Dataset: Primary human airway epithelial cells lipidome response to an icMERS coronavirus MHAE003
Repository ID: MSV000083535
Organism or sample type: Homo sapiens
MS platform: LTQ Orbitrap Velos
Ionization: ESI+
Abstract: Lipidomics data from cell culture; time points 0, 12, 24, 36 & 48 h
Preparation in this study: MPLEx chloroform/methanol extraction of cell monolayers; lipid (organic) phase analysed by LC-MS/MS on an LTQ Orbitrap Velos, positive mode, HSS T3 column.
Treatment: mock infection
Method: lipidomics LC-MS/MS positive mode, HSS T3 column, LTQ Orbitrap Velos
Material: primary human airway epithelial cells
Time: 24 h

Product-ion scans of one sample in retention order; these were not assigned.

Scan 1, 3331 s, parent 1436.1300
strong (>30%): 718.818
medium (5-30%): 716.820 717.831 719.791 732.810 901.924
weak (<5%): 720.781 731.910 733.887 1377.425

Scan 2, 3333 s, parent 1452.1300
strong (>30%): 718.809 734.761
medium (5-30%): 716.804 717.835 719.752 732.824 735.771 748.829 917.837
weak (<5%): 1393.537

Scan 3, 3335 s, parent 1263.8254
strong (>30%): 740.854 811.051 973.094
medium (5-30%): 293.162 600.700 669.613 736.806 792.920 1073.226 1083.836

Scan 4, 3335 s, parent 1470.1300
strong (>30%): 734.873 735.835
medium (5-30%): 736.828 748.847 749.872 917.940 918.943
weak (<5%): 750.851 1410.557

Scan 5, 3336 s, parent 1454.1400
strong (>30%): 718.872 719.852 734.853 735.852
medium (5-30%): 720.836 733.912 736.828 748.885 749.864 918.913

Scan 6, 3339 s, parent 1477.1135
strong (>30%): 734.814 744.854
medium (5-30%): 735.822 736.796 742.827 743.856 748.824 758.838 917.938 1419.457

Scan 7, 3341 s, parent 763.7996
strong (>30%): 184.073 382.404 383.408
medium (5-30%): 146.982 164.008 185.077 186.079 304.738 601.517 623.501

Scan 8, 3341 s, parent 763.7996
strong (>30%): 579.800 623.802 705.720 721.715
medium (5-30%): 184.157 384.655 578.824 624.789 641.921 747.017

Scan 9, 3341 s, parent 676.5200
strong (>30%): 364.410 365.410 366.428 658.729
medium (5-30%): 311.369 312.388
weak (<5%): 391.437 392.466 535.758 657.760

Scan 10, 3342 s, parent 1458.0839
strong (>30%): 734.834 735.880 742.829
medium (5-30%): 476.528 601.643 716.904 741.876 743.589 784.870 844.825

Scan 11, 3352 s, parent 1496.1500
strong (>30%): 734.770 735.776 760.815 761.814
medium (5-30%): 736.764 748.781 749.792 762.805 774.812 775.803

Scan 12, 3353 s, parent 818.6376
strong (>30%): 633.796
medium (5-30%): 184.126 631.916 632.816 760.736 800.965
weak (<5%): 761.460
